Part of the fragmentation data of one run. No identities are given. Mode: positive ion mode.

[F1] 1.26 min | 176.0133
mz_values <- c(156.9650, 134.9433, 138.9506, 172.9713, 159.0407, 160.0461, 124.9990, 140.9669, 100.9592, 120.9511, 138.9771, 141.9541, 158.9674, 123.9499, 58.8931, 136.9693, 106.9894, 88.9827, 173.0053, 122.9537, 163.9670, 148.0824, 119.9937, 74.1019, 116.9428, 104.0466, 157.9695, 93.8867, 154.9846)
intensity_values <- c(10000, 5999, 5620, 4541, 4377, 4052, 3944, 3944, 3891, 3784, 3676, 3512, 3458, 3296, 3242, 3189, 2973, 2919, 2810, 2756, 2703, 2647, 2594, 2431, 2378, 1999, 1999, 1783, 1459)

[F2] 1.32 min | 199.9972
mz_values <- c(174.9808, 176.9809, 158.9700, 156.9697, 138.9597, 120.9516, 140.9582, 106.9896, 184.9747, 139.9635, 175.0140, 194.9926, 175.9705, 160.9417, 191.0367, 195.9115, 157.9642, 192.9781, 172.9725, 116.9772, 178.9706, 187.7728, 121.9518, 186.9374, 129.8890, 178.9892, 80.9764, 97.9911, 84.9562, 123.9521, 196.9434, 98.9874, 116.9319, 134.0982, 160.9675, 116.0567)
intensity_values <- c(10000, 5396, 4819, 4663, 4087, 3093, 2014, 1770, 1655, 1641, 1569, 1569, 1338, 1323, 1266, 1166, 1094, 1050, 1036, 993, 993, 993, 978, 964, 950, 950, 935, 921, 878, 878, 878, 863, 863, 863, 863, 849)

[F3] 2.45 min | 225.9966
mz_values <- c(184.9687, 174.9854, 138.9630, 122.9721, 156.9769, 166.9579, 203.9363, 104.9999, 200.9468, 222.9343, 83.0812, 132.0778, 63.9256, 202.9904, 89.9587, 171.0344, 186.9350, 116.9408, 98.9697, 104.9531, 120.9517, 138.9387, 149.9438, 190.9544, 182.9203, 210.9625, 185.9766, 154.1205, 168.9557, 200.0230, 130.9084, 122.9517, 167.9597, 175.9887, 136.9285, 148.9450)
intensity_values <- c(10000, 5854, 2988, 2471, 2430, 2291, 1832, 1394, 1375, 1355, 1334, 1334, 1315, 1315, 1295, 1235, 1235, 1215, 1195, 1155, 1116, 1116, 1116, 1056, 1036, 1016, 976, 936, 916, 916, 897, 876, 856, 856, 797, 737)

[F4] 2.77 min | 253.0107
mz_values <- c(234.9512, 198.9324, 216.9390, 208.9288, 174.9868, 191.9382, 133.9693, 199.9268, 235.9526, 238.9278, 236.9459, 224.9254, 217.9412, 65.0815, 234.9956, 231.9429, 178.1259, 96.9374, 157.0564, 153.0684, 204.1093, 234.9102, 130.9310, 182.9041, 156.9542, 93.0756, 99.9848, 185.9304, 188.9728, 213.1120, 195.9060, 242.9175, 200.9295, 121.9814, 236.9133, 134.9430)
intensity_values <- c(10000, 7085, 4653, 2085, 1873, 1752, 1647, 1556, 1420, 1405, 1389, 1360, 1315, 1238, 1148, 1133, 1057, 997, 997, 982, 982, 982, 967, 967, 952, 936, 936, 922, 922, 922, 906, 906, 891, 876, 876, 861)

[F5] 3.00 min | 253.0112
mz_values <- c(234.9493, 198.9289, 216.9397, 235.9539, 242.9206, 212.9390, 230.9308, 208.9391, 223.0202, 99.9870, 108.9163, 232.9305, 115.9609, 136.9447, 192.9538, 223.9237, 224.9034, 120.9932, 134.0959, 134.9417, 186.8993, 84.9690, 211.0605, 213.9582, 180.9226, 185.9005, 199.9245, 221.9468, 183.9151, 121.0894, 142.9840, 181.9225, 218.9304, 156.9841, 185.9304, 198.9650)
intensity_values <- c(10000, 7559, 5879, 2539, 2180, 1840, 1720, 1660, 1600, 1379, 1379, 1379, 1360, 1340, 1320, 1281, 1281, 1220, 1200, 1200, 1200, 1180, 1180, 1180, 1160, 1160, 1140, 1140, 1120, 1100, 1080, 1080, 1080, 1060, 1020, 1020)

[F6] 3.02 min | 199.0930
mz_values <- c(174.9742, 122.9470, 176.9801, 156.9640, 138.9635, 140.9598, 120.9529, 158.9719, 175.9745, 107.0468, 134.9414, 138.0146, 107.8979, 114.9542, 157.9586, 106.9998, 122.9670, 141.9686, 171.9689, 169.9648, 152.9493, 159.9621, 179.1118, 186.9401, 169.0796, 194.9111, 165.0660, 194.9908, 139.9608, 154.1254, 191.9417, 136.9330, 170.9121, 181.0697, 45.9222, 162.9960)
intensity_values <- c(10000, 6318, 6250, 5063, 4500, 3989, 3333, 3206, 2568, 2477, 1621, 1584, 1421, 1421, 1293, 1221, 1202, 1202, 1129, 1111, 1075, 1057, 1057, 1038, 1020, 966, 929, 929, 911, 911, 911, 892, 892, 892, 838, 838)

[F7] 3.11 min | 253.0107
mz_values <- c(234.9520, 198.9298, 174.9836, 216.9413, 201.9184, 158.9271, 235.9525, 236.9533, 86.9541, 99.9272, 167.1078, 151.0020, 160.0853, 135.1222, 221.9275, 143.0006, 163.9644, 211.9712, 232.9337, 152.9478, 197.8921, 203.9189, 117.9986, 198.9646, 237.8872, 212.9245, 112.9256, 134.9436, 175.1482, 147.1163, 166.9151, 138.9597, 218.8862, 199.9260, 162.9199, 200.9532)
intensity_values <- c(10000, 4631, 2458, 2458, 1689, 1639, 1588, 1488, 1321, 1171, 1171, 1154, 1137, 1104, 1104, 1087, 1070, 1070, 1053, 1037, 1037, 1037, 1020, 1020, 1003, 986, 970, 970, 970, 953, 953, 936, 936, 920, 903, 903)

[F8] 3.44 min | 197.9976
mz_values <- c(174.9736, 156.9651, 176.9787, 138.9619, 140.9560, 141.9597, 163.9828, 157.9649, 122.9670, 125.0813, 125.9409, 77.0397, 105.0773, 169.9000, 186.9400, 124.9901, 158.9304, 106.9883, 168.0884, 195.0221, 175.9721, 175.9463, 120.9570, 122.9471, 134.0636, 136.9447, 158.9674, 194.9139, 139.9480, 191.0202, 115.0523, 134.9421, 194.9916, 116.9751, 173.9296, 192.9901)
intensity_values <- c(10000, 4304, 3545, 2590, 2030, 1742, 1212, 1091, 1046, 1046, 1030, 1000, 955, 955, 924, 909, 909, 894, 894, 864, 848, 833, 818, 788, 773, 773, 773, 773, 757, 757, 742, 742, 728, 712, 712, 697)

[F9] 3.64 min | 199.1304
mz_values <- c(174.9738, 158.9717, 156.9639, 138.9534, 175.9726, 176.9813, 120.9513, 134.9928, 122.9463, 140.9257, 132.9725, 161.9616, 173.9532, 186.1022, 194.9107, 97.9400, 107.0648, 124.9746, 140.9568, 157.9722, 116.9729, 134.9414, 153.9748, 159.0407, 91.0593, 96.9920, 131.0083, 153.0733, 158.0519, 129.0656, 167.0693, 196.9842, 192.9889, 130.0726, 105.0650, 110.1021)
intensity_values <- c(10000, 4116, 3540, 3289, 3259, 3054, 1858, 1608, 1520, 1520, 1475, 1312, 1268, 1033, 1017, 959, 944, 944, 944, 944, 914, 914, 914, 914, 900, 900, 900, 900, 900, 885, 856, 840, 826, 811, 797, 797)

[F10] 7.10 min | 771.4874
mz_values <- c(771.4897, 576.0342, 226.9806, 478.8331, 338.8622, 533.7695, 639.7297, 298.2329, 556.7744, 178.1155, 355.1853, 495.2849, 469.9398, 352.9111, 533.2598, 563.1484, 537.7820, 685.6578, 725.3348, 240.0634, 445.1135, 622.6542, 626.0866, 235.0112, 336.8455, 432.3596, 506.9485, 707.1346, 625.7385, 634.4110, 536.3446, 373.2198, 486.8093, 606.7244, 185.1400, 214.0810)
intensity_values <- c(10000, 799, 738, 688, 677, 657, 637, 627, 617, 587, 576, 576, 566, 556, 536, 536, 526, 526, 526, 516, 516, 516, 516, 506, 506, 506, 506, 506, 485, 485, 475, 465, 465, 465, 455, 455)

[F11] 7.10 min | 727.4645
mz_values <- c(727.4586, 565.2498, 585.9289, 696.8585, 131.0040, 541.8429, 287.1460, 198.1106, 559.4419, 643.3450, 536.8121, 443.0524, 391.8542, 335.1546, 655.3558, 456.9642, 367.0203, 619.7606, 635.8239, 512.8740, 215.0565, 437.0141, 725.9078, 379.2079, 545.1649, 574.8277, 375.2195, 170.0843, 542.7400, 178.9735, 460.8000, 536.2664, 277.1488, 419.2007, 559.8275, 722.3878)
intensity_values <- c(10000, 655, 544, 495, 467, 467, 453, 446, 446, 446, 411, 404, 397, 390, 390, 383, 376, 376, 376, 369, 362, 362, 362, 356, 356, 356, 349, 334, 334, 327, 327, 327, 320, 320, 320, 320)

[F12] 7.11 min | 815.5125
mz_values <- c(815.5167, 658.5097, 648.7363, 584.8275, 625.2413, 679.7158, 672.7473, 522.7354, 622.2375, 230.1272, 722.7405, 255.8351, 627.2411, 794.8730, 323.2523, 806.7712, 812.5466, 355.2191, 625.7633, 539.7615, 553.8137, 564.7819, 580.2597, 621.8409, 703.9874, 342.9072, 356.1151, 729.4042, 754.7800, 570.7456, 601.6821, 497.1891, 589.7414, 652.2043, 192.0632, 192.1018)
intensity_values <- c(10000, 1160, 1143, 1063, 1031, 999, 982, 950, 918, 886, 886, 870, 870, 870, 853, 853, 853, 837, 837, 822, 822, 822, 789, 757, 757, 741, 741, 741, 741, 724, 724, 709, 709, 709, 692, 692)

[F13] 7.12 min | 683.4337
mz_values <- c(683.4349, 522.8308, 490.8132, 491.4388, 486.8180, 230.1181, 171.0631, 93.0698, 491.8003, 199.1192, 579.7473, 276.0412, 510.2840, 548.2930, 456.3609, 517.2954, 426.8259, 454.3417, 539.7845, 548.7819, 270.0823, 322.8735, 345.2191, 463.7845, 474.8086, 539.8677, 553.8510, 420.2270, 232.1309, 405.2200, 408.4117, 503.1956, 569.9574, 598.3172, 676.2114, 245.2659)
intensity_values <- c(10000, 457, 432, 402, 377, 372, 357, 352, 347, 332, 332, 322, 312, 307, 302, 296, 291, 291, 291, 291, 286, 286, 281, 271, 271, 271, 271, 266, 261, 261, 261, 261, 261, 256, 256, 251)

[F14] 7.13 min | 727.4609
mz_values <- c(727.4578, 619.7704, 547.7811, 383.8130, 425.3282, 435.8387, 426.2101, 616.0493, 339.2175, 519.0739, 171.0631, 409.8150, 449.8316, 477.8026, 511.4028, 472.3388, 573.1326, 369.2477, 479.8036, 564.7724, 688.7637, 378.8866, 434.1057, 466.8119, 685.1685, 691.1657, 438.0036, 724.3660, 380.1104, 665.1427, 415.2011, 533.8337, 315.1897, 444.8450, 449.3595, 483.1450)
intensity_values <- c(10000, 862, 762, 740, 718, 707, 696, 685, 674, 663, 630, 630, 630, 630, 630, 597, 597, 586, 575, 564, 564, 552, 541, 541, 541, 530, 519, 519, 508, 508, 497, 497, 486, 486, 486, 486)

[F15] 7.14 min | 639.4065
mz_values <- c(639.4090, 461.8423, 339.2194, 357.2297, 337.2538, 395.8740, 441.3003, 360.8458, 553.3105, 235.0230, 247.1153, 342.8847, 238.9033, 433.8319, 334.1617, 449.8269, 515.9213, 272.3279, 227.0252, 244.1430, 245.1380, 302.7156, 518.7744, 569.1455, 201.9284, 460.7963, 555.9015, 308.8931, 345.2372, 601.2328, 569.7670, 412.8424, 426.8301, 276.2226, 572.6271, 319.3607)
intensity_values <- c(10000, 594, 581, 567, 527, 486, 466, 459, 459, 452, 452, 446, 439, 439, 432, 432, 425, 419, 405, 405, 405, 405, 405, 405, 398, 398, 398, 392, 392, 392, 385, 378, 378, 371, 371, 365)

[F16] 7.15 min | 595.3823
mz_values <- c(595.3809, 412.5032, 307.2183, 129.9615, 375.9433, 382.1358, 390.8509, 433.8443, 450.8394, 539.7655, 228.1048, 263.0939, 339.8655, 420.8362, 586.2362, 334.0015, 463.1506, 337.1224, 456.8234, 139.0770, 273.1026, 362.8766, 185.0829, 301.1474, 528.7927, 243.1221, 457.3164, 460.8176, 510.8360, 149.0201, 307.2427, 327.1966, 442.8510, 331.2280, 435.8341, 335.9262)
intensity_values <- c(10000, 508, 495, 476, 444, 437, 431, 431, 418, 418, 412, 412, 412, 412, 412, 405, 405, 399, 399, 386, 386, 386, 379, 379, 379, 373, 367, 367, 367, 360, 354, 347, 347, 341, 341, 328)

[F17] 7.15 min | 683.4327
mz_values <- c(683.4333, 580.6517, 424.0209, 309.1797, 372.2138, 549.7643, 428.8568, 529.4466, 227.1241, 466.0086, 341.0943, 233.0736, 491.8130, 424.6884, 515.7858, 626.2202, 290.1618, 391.3541, 259.1011, 431.1240, 295.1917, 440.8118, 399.2908, 445.2639, 410.8253, 500.3095, 267.0945, 396.8318, 590.7935, 189.1619, 397.2279, 449.1779, 483.2711, 532.7726, 541.7903, 551.3643)
intensity_values <- c(10000, 844, 792, 731, 699, 699, 689, 679, 659, 638, 617, 607, 597, 587, 566, 566, 555, 555, 545, 545, 535, 535, 515, 515, 504, 504, 494, 494, 494, 483, 483, 483, 483, 483, 473, 463)

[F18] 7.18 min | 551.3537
mz_values <- c(551.3544, 301.1364, 345.2391, 465.2456, 434.1712, 392.8892, 247.1183, 158.9579, 260.9089, 203.0711, 548.7996, 460.9753, 414.8845, 170.0892, 185.0071, 105.0691, 224.9064, 287.1452, 189.1591, 204.2570, 293.2071, 300.8782, 390.8546, 408.3266, 415.1801, 491.3146, 344.3401, 346.1925, 282.0179, 322.8872, 406.9339, 459.4144, 528.7010, 535.1979, 548.9440, 236.9224)
intensity_values <- c(10000, 1028, 905, 848, 733, 695, 676, 657, 648, 629, 629, 619, 609, 581, 562, 552, 552, 552, 543, 533, 533, 533, 533, 533, 533, 524, 514, 514, 505, 505, 505, 505, 505, 505, 505, 495)

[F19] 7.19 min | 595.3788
mz_values <- c(595.3817, 532.2815, 301.1369, 315.3304, 256.9583, 341.1051, 397.1921, 435.1908, 323.2535, 390.2339, 262.9261, 552.2886, 291.8980, 364.8596, 215.0882, 285.8937, 386.2073, 408.0294, 455.1252, 509.7848, 521.2266, 234.9376, 413.8364, 570.1131, 411.9500, 244.1273, 326.8753, 218.9450, 340.2200, 403.1850, 155.0695, 578.0341, 200.1159, 362.1383, 558.8674, 328.1020)
intensity_values <- c(10000, 980, 944, 907, 883, 883, 870, 858, 845, 845, 821, 821, 809, 809, 797, 797, 797, 797, 797, 797, 760, 748, 748, 748, 735, 723, 723, 711, 698, 698, 686, 686, 662, 662, 662, 637)

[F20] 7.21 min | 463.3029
mz_values <- c(463.3026, 359.2615, 393.1902, 342.8810, 461.4152, 222.0802, 257.0253, 107.0509, 399.8272, 432.9255, 368.8501, 357.1743, 356.9967, 208.9748, 258.0941, 253.0695, 311.0280, 347.9203, 270.8666, 311.1823, 232.9431, 383.1818, 203.0344, 266.0882, 375.2421, 387.2474, 324.9088, 337.1661, 171.0655, 192.9456, 287.0581, 346.2315, 357.8687, 164.9230, 252.9178, 328.3867)
intensity_values <- c(10000, 2341, 2084, 1428, 1409, 1389, 1370, 1349, 1349, 1329, 1310, 1290, 1270, 1250, 1250, 1230, 1230, 1190, 1131, 1111, 1091, 1091, 1071, 1071, 1071, 1071, 1052, 1052, 1031, 1031, 1031, 1012, 1012, 992, 992, 992)

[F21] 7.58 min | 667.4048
mz_values <- c(667.4001, 427.1541, 120.0025, 395.2295, 491.0020, 476.8683, 506.7912, 601.7251, 338.1305, 382.8939, 447.8180, 286.0956, 604.9136, 613.7416, 588.7610, 240.0692, 361.1933, 634.7006, 291.2243, 243.1190, 410.8494, 224.9065, 365.1370, 357.2296, 375.2421, 404.8594, 540.8097, 648.7050, 422.8182, 300.8852, 374.9557, 158.9655, 350.8633, 329.2018, 417.0985, 627.7731)
intensity_values <- c(10000, 872, 848, 837, 837, 803, 803, 803, 768, 768, 757, 723, 711, 711, 699, 688, 688, 688, 677, 654, 654, 642, 642, 619, 585, 573, 573, 573, 562, 551, 551, 539, 539, 528, 528, 528)

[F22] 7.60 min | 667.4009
mz_values <- c(667.4013, 593.7541, 158.9930, 432.3299, 476.1650, 475.8268, 516.7521, 534.7473, 595.1548, 295.2804, 214.9890, 341.2336, 299.9754, 490.2004, 323.2088, 533.0936, 218.9333, 199.0739, 381.2151, 476.2214, 202.9918, 211.0691, 425.9016, 449.8351, 168.1090, 238.9400, 561.7567, 350.8594, 453.0071, 581.2791, 472.7572, 418.8541, 553.1533, 644.7715, 299.1290, 371.2477)
intensity_values <- c(10000, 1194, 990, 975, 975, 931, 917, 903, 903, 873, 859, 859, 815, 815, 771, 757, 728, 714, 714, 714, 699, 699, 699, 699, 684, 670, 670, 640, 640, 640, 626, 611, 611, 611, 582, 582)

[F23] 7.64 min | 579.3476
mz_values <- c(579.3445, 301.1398, 90.9816, 241.9210, 316.1417, 360.3740, 388.8766, 132.0960, 383.1274, 243.1749, 312.1615, 315.1436, 302.1418, 443.0770, 559.9680, 183.0682, 319.1582, 511.7575, 551.3644, 303.0340, 344.0010, 433.2069, 240.9147, 359.9586, 309.9212, 549.5873, 334.1215, 148.0801, 341.2155, 390.8431, 532.8370, 576.4210, 271.1416, 372.8354, 325.2207, 331.1412)
intensity_values <- c(10000, 1863, 1241, 918, 918, 918, 918, 891, 864, 850, 823, 823, 810, 810, 810, 797, 782, 769, 769, 756, 756, 742, 715, 702, 688, 688, 675, 648, 648, 648, 648, 648, 634, 621, 607, 607)

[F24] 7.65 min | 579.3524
mz_values <- c(579.3497, 301.1391, 576.4269, 314.8686, 405.1839, 275.8694, 249.0035, 323.1950, 574.1176, 177.0505, 398.8613, 298.2396, 174.0347, 434.8639, 469.0609, 300.8847, 302.1938, 461.1936, 126.0259, 308.8305, 342.8371, 382.1983, 546.0980, 333.1486, 354.0696, 465.1339, 193.8443, 304.8853, 530.8019, 155.0302, 372.8510, 271.1483, 389.8458, 399.3786, 493.2516, 158.9607)
intensity_values <- c(10000, 1930, 1178, 865, 865, 815, 802, 802, 789, 777, 777, 714, 702, 677, 664, 652, 652, 652, 627, 627, 627, 627, 627, 614, 614, 614, 602, 602, 602, 589, 576, 564, 564, 564, 564, 551)

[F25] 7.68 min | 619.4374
mz_values <- c(540.0029, 619.4399, 477.9878, 558.0202, 457.9771, 455.9922, 413.9655, 291.9480, 475.9900, 331.9531, 541.0132, 519.9924, 186.9639, 268.9758, 310.9301, 533.0530, 386.8997, 159.1134, 415.9724, 326.3009, 288.9285, 518.0235, 127.9898, 229.9251, 245.9401, 351.9675, 393.9734, 391.9965, 520.6647, 450.7554, 249.9580, 301.9658, 352.9364, 353.9489, 433.9774, 325.2271)
intensity_values <- c(10000, 3413, 2384, 2102, 1735, 1523, 1495, 1410, 1396, 1368, 1312, 1255, 1115, 1072, 1072, 1072, 1030, 1002, 1002, 988, 959, 959, 945, 931, 917, 917, 917, 889, 889, 875, 861, 861, 861, 847, 847, 832)

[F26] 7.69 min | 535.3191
mz_values <- c(535.3224, 303.1798, 285.1719, 532.3904, 157.1238, 164.9283, 291.9935, 230.0065, 485.1657, 242.9147, 243.1285, 286.0959, 293.2449, 202.0472, 379.1110, 295.2398, 298.0199, 271.1516, 364.8297, 273.8063, 304.1858, 323.1128, 140.0423, 229.1119, 349.0266, 361.2087, 418.2771, 457.9717, 533.3519, 320.8904, 355.0540, 393.2365, 533.3964, 256.2612, 305.2414, 461.2235)
intensity_values <- c(10000, 2705, 2246, 1935, 1311, 1295, 1213, 1197, 1082, 1066, 1066, 1066, 1049, 1000, 1000, 967, 967, 951, 934, 918, 918, 918, 901, 901, 901, 853, 853, 853, 853, 820, 820, 803, 787, 770, 770, 770)

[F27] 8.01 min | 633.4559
mz_values <- c(633.4529, 379.3392, 506.8138, 259.8730, 300.8756, 391.2717, 502.9321, 618.4641, 329.1113, 366.1293, 158.9684, 332.1006, 553.9067, 382.8941, 406.8140, 450.8142, 301.1553, 299.1534, 306.8492, 307.2254, 479.2025, 525.9168, 631.4347, 294.9371, 90.9741, 383.1898, 425.2581, 435.8301, 442.8637, 462.1288, 227.9578, 299.2050, 363.2441, 383.3376, 390.9139, 571.1155)
intensity_values <- c(10000, 1595, 1595, 1343, 1323, 1265, 1245, 1245, 1226, 1206, 1187, 1109, 1109, 1089, 1089, 1089, 1070, 1031, 1031, 1031, 1031, 1031, 1012, 992, 973, 973, 973, 953, 953, 953, 934, 934, 934, 934, 934, 934)

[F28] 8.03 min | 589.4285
mz_values <- c(589.4263, 315.1850, 278.3047, 120.9888, 317.1619, 95.9085, 86.0555, 327.2422, 338.8401, 570.3603, 177.1244, 146.0958, 175.0352, 301.1267, 311.2581, 436.9138, 433.2565, 321.2392, 455.2230, 501.8003, 293.1255, 333.1157, 237.9548, 421.0012, 257.0413, 550.3332, 164.9307, 379.1958, 528.7973, 435.2160, 373.1771, 331.9882, 564.5309, 555.4001, 546.1347, 304.2741)
intensity_values <- c(10000, 1648, 1248, 1232, 1168, 1136, 1120, 1008, 992, 976, 928, 912, 912, 912, 880, 864, 848, 832, 832, 832, 816, 816, 800, 800, 784, 784, 768, 768, 768, 752, 736, 720, 704, 688, 672, 656)

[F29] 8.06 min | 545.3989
mz_values <- c(545.4004, 327.2232, 196.1369, 349.0334, 123.1125, 189.1618, 368.2851, 437.8490, 315.1821, 484.6572, 320.3204, 343.2171, 353.2615, 269.1874, 211.1327, 209.1043, 217.8991, 275.1926, 217.0782, 338.8911, 338.9387, 359.2349, 414.7954, 542.3778, 304.8949, 261.0341, 300.8892, 542.2250, 237.0478, 498.9673, 430.8390, 259.0529, 270.9745, 195.0360, 398.0998, 201.0506)
intensity_values <- c(10000, 1095, 888, 839, 815, 779, 754, 730, 718, 718, 693, 693, 681, 669, 657, 645, 645, 645, 632, 632, 632, 632, 632, 632, 620, 608, 608, 596, 584, 572, 560, 547, 547, 535, 535, 511)

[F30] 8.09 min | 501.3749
mz_values <- c(501.3748, 158.9623, 322.8685, 184.8911, 343.2162, 90.9741, 297.2447, 231.1021, 213.1307, 455.2444, 330.1545, 323.9171, 385.2629, 128.9528, 195.0750, 233.1040, 374.2802, 303.1829, 217.0814, 469.2071, 414.8282, 296.1319, 365.3234, 343.1131, 383.2677, 389.2492, 398.9098, 301.1442, 316.2634, 162.9911, 199.0685, 294.9323, 306.9990, 379.2153, 461.2185, 191.0368)
intensity_values <- c(10000, 1525, 1345, 1121, 1031, 1002, 972, 942, 927, 927, 867, 852, 807, 792, 792, 792, 792, 777, 762, 762, 748, 703, 703, 688, 688, 688, 688, 673, 673, 658, 628, 613, 613, 613, 598, 583)

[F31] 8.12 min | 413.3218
mz_values <- c(413.3244, 119.0832, 405.4402, 278.9023, 329.2451, 69.9553, 216.0430, 309.1836, 357.2640, 386.1573, 167.1081, 344.2325, 140.9637, 286.8834, 326.8759, 354.0698, 265.2364, 183.0846, 328.2251, 273.0668, 108.8480, 253.1205, 174.1450, 329.1940, 82.9400, 343.2202, 313.2165, 322.8628, 167.0054, 301.8796, 130.0615, 209.0900, 123.1172, 191.0507, 376.6997, 295.0892)
intensity_values <- c(10000, 1555, 1078, 924, 924, 911, 897, 883, 869, 869, 854, 840, 826, 784, 784, 784, 770, 756, 756, 742, 728, 728, 714, 700, 686, 686, 672, 672, 658, 658, 645, 645, 630, 630, 630, 616)

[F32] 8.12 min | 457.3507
mz_values <- c(457.3483, 200.2007, 417.2047, 158.9684, 135.1803, 229.1151, 81.0696, 357.2264, 455.2448, 218.0903, 305.9065, 119.0832, 201.1215, 255.0598, 455.3296, 157.0865, 241.1149, 320.8585, 316.6916, 350.8647, 357.1475, 429.8748, 193.0122, 246.2573, 396.3295, 287.2067, 297.2416, 324.8627, 337.1922, 247.0500, 403.0660, 413.2349, 304.8955, 343.2239, 361.0843, 301.1340)
intensity_values <- c(10000, 1986, 1465, 1296, 1229, 1145, 1128, 1111, 1061, 1044, 1027, 1010, 993, 993, 943, 875, 859, 859, 842, 808, 808, 791, 775, 775, 775, 741, 741, 741, 741, 724, 724, 690, 673, 673, 657, 640)

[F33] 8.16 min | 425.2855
mz_values <- c(425.2870, 313.0158, 378.2599, 418.4357, 185.0993, 224.0697, 282.1753, 356.1412, 187.9910, 246.0479, 307.2151, 313.2093, 280.9211, 337.1920, 370.8615, 255.0565, 340.9734, 253.2058, 133.0713, 423.1497, 248.2731, 294.8642, 321.2181, 343.8464, 373.2350, 241.9119, 357.1511, 368.2856, 398.8543, 423.1947, 342.8445, 397.2123, 242.9271, 269.0867, 327.2137, 327.8901)
intensity_values <- c(10000, 1063, 1047, 1047, 1030, 1030, 1030, 1013, 980, 980, 930, 930, 914, 914, 864, 831, 814, 797, 764, 764, 748, 748, 748, 748, 748, 731, 731, 731, 731, 731, 714, 714, 698, 698, 698, 698)

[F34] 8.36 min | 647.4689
mz_values <- c(647.4734, 382.8320, 330.8846, 335.1327, 319.2757, 373.2320, 422.8063, 348.9003, 590.7312, 607.2781, 186.0200, 541.8278, 345.1932, 90.9760, 301.1409, 305.0655, 350.9158, 489.2201, 311.1580, 328.2357, 456.7558, 256.8917, 272.9879, 374.2303, 621.0081, 278.0032, 336.0759, 349.2011, 493.3134, 420.8587, 492.7749, 474.2156, 494.1881, 192.1017, 333.1849, 347.1832)
intensity_values <- c(10000, 2037, 1729, 1501, 1399, 1378, 1357, 1296, 1296, 1296, 1255, 1255, 1235, 1214, 1214, 1214, 1214, 1214, 1173, 1173, 1173, 1152, 1152, 1152, 1132, 1111, 1029, 988, 988, 967, 967, 947, 947, 926, 926, 926)

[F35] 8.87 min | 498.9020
mz_values <- c(90.9790, 184.8862, 158.9639, 162.9947, 327.2221, 158.0894, 349.2415, 121.0150, 314.0820, 359.2689, 314.0327, 329.2012, 381.1919, 271.1054, 222.8807, 399.2310, 123.1236, 256.2132, 158.8803, 217.9197, 191.0289, 332.1003, 258.9218, 312.1754, 167.0385, 357.1394, 459.0864, 453.3450, 226.9534, 159.9596, 361.3109, 296.1590, 298.1019, 333.0937, 249.1852, 255.0943)
intensity_values <- c(10000, 10000, 7806, 6436, 5205, 4932, 4793, 4656, 4656, 4520, 4315, 4315, 4178, 4039, 3971, 3971, 3903, 3903, 3835, 3835, 3698, 3698, 3562, 3562, 3493, 3425, 3425, 3354, 3286, 3218, 3218, 3150, 3150, 3150, 3081, 3081)

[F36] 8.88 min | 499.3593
mz_values <- c(499.3586, 158.9659, 184.8883, 226.9474, 158.9957, 440.8830, 90.9781, 328.0988, 390.8574, 164.9202, 497.4658, 182.8962, 243.1873, 328.0232, 222.1662, 300.0478, 368.7969, 178.9734, 220.9560, 218.9350, 282.8769, 240.9161, 222.9017, 365.1179, 354.0807, 362.9184, 224.0458, 346.8905, 269.2497, 437.2071, 328.2284, 249.1572, 317.2045, 372.2178, 492.6512, 137.0053)
intensity_values <- c(10000, 2646, 1710, 1125, 1038, 1038, 994, 921, 906, 892, 877, 862, 862, 862, 848, 848, 848, 833, 833, 818, 818, 789, 775, 760, 746, 746, 731, 717, 687, 687, 673, 658, 658, 658, 658, 643)

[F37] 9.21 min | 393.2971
mz_values <- c(149.0235, 393.2992, 206.1154, 60.9817, 146.0190, 167.0310, 349.2473, 150.0260, 166.8923, 340.1480, 121.0284, 139.0724, 106.0619, 196.0592, 151.8119, 312.2355, 345.2006, 145.0214, 184.9830, 120.9867, 150.0536, 151.0667, 169.1056, 121.0655, 151.0269, 161.0554, 90.9779, 337.1336, 351.2249, 130.0523, 223.0918, 131.0040, 138.0568, 280.1552, 110.0209, 149.0955)
intensity_values <- c(10000, 1805, 1111, 588, 588, 515, 515, 507, 507, 490, 482, 474, 466, 466, 457, 457, 457, 449, 449, 441, 441, 433, 433, 425, 425, 417, 409, 409, 409, 400, 392, 384, 384, 384, 359, 359)

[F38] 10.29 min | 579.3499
mz_values <- c(579.3486, 158.9731, 323.2091, 212.0495, 107.9662, 373.2431, 217.0843, 307.0860, 184.0109, 204.0555, 133.9809, 177.0172, 274.8829, 310.8283, 139.0325, 155.0325, 357.1359, 395.1190, 413.1133, 196.0397, 206.8880, 563.3745, 213.1075, 437.1841, 162.9987, 253.0823, 441.2462, 454.2227, 493.2426, 577.6188, 205.0079, 269.8175, 315.1436, 417.0581, 343.2285, 91.9666)
intensity_values <- c(10000, 1515, 1364, 1076, 1061, 1061, 985, 939, 924, 894, 879, 864, 864, 848, 818, 818, 818, 803, 803, 788, 788, 788, 773, 773, 757, 757, 757, 757, 742, 742, 728, 728, 728, 728, 712, 697)

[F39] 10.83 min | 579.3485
mz_values <- c(579.3509, 328.2367, 373.2369, 90.9768, 239.0233, 415.0511, 174.9380, 158.9685, 343.2299, 175.0353, 327.2243, 315.1977, 285.8135, 293.0917, 443.1484, 184.8878, 276.9336, 205.0422, 425.0206, 140.0964, 374.2226, 214.9340, 427.1667, 102.9143, 136.0599, 184.1026, 344.2281, 345.2006, 181.0459, 375.2422, 184.9776, 226.9535, 299.1535, 537.1227, 540.2925, 576.4061)
intensity_values <- c(10000, 2205, 1958, 1340, 1305, 1199, 1182, 1164, 1164, 1146, 1146, 1094, 1076, 1076, 1023, 1005, 988, 970, 952, 934, 917, 900, 900, 882, 882, 864, 864, 864, 847, 847, 829, 793, 793, 793, 793, 793)

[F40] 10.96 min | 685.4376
mz_values <- c(685.4360, 683.4316, 315.1829, 158.9683, 410.2620, 90.9772, 301.9211, 347.1279, 683.5515, 323.0451, 480.0739, 163.0014, 275.1272, 345.2007, 683.8478, 328.0992, 417.0588, 417.2285, 355.9802, 217.0758, 289.1439, 159.9725, 365.3010, 411.2134, 463.2369, 296.9196, 608.3912, 244.9984, 312.9915, 549.2340, 342.7270, 430.9555, 392.0394, 583.3815, 679.8974, 682.5540)
intensity_values <- c(10000, 1370, 1123, 1077, 1031, 969, 969, 923, 923, 908, 908, 892, 892, 892, 892, 862, 846, 831, 815, 785, 785, 769, 754, 754, 754, 723, 723, 707, 707, 692, 677, 677, 662, 662, 662, 662)

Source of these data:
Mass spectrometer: maXis
Method: C18 reverse phase, positive ESI LC-MS/MS
Run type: blank
